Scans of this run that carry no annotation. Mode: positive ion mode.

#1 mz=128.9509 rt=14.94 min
m/z 82.066:4 84.045:5 84.082:17 86.020:8 88.938:3 88.969:3 89.940:4 96.002:5 100.041:4 100.960:7 105.941:3 108.963:5 115.946:5 117.007:8 118.969:4 119.965:5 120.969:5 128.952:100.

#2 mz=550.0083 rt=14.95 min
m/z 113.962:4 115.959:17 133.970:5 166.941:8 507.992:4 508.983:18 509.978:6 517.978:9 525.995:6 526.989:100 527.492:22 527.993:11 529.499:20 537.502:6 538.503:83 539.002:24 539.504:17.

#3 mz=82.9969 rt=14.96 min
m/z 77.003:27 77.999:100 82.995:16.

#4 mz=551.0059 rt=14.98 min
m/z 115.959:25 133.971:6 453.944:7 508.986:9 517.992:12 526.000:9 526.990:100 527.487:24 527.994:9 528.492:6 529.488:12 537.006:6 537.491:12 538.500:68 538.995:14 539.500:24 540.002:6 540.496:11.

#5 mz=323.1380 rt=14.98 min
m/z 93.032:44 105.911:44 113.961:45 139.108:45 182.958:71 190.879:44 201.954:64 207.978:44 218.803:72 224.899:80 236.934:67 243.857:53 244.867:69 281.077:100 297.860:45 302.893:51 306.885:56 321.139:52.

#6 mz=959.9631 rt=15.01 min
m/z 296.059:13 354.909:14 428.760:12 559.964:16 690.354:12 741.806:18 770.371:13 793.469:13 816.628:22 823.310:14 833.802:14 843.041:12 883.668:16 922.013:27 941.459:14 956.980:15 957.995:31 959.961:100.

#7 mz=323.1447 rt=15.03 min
m/z 83.048:8 99.936:9 159.881:7 160.951:7 185.142:8 188.929:9 206.835:9 247.234:9 259.093:7 265.019:9 265.103:8 277.975:7 282.867:9 287.901:11 288.907:9 298.138:7 321.167:7 323.147:100.

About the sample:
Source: Citrus sinensis
Instrument: maXis 4G
Preparation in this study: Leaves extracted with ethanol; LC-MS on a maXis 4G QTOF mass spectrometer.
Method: maXis 4G LC-MS
Material: leaf
Extract: ethanol
Title: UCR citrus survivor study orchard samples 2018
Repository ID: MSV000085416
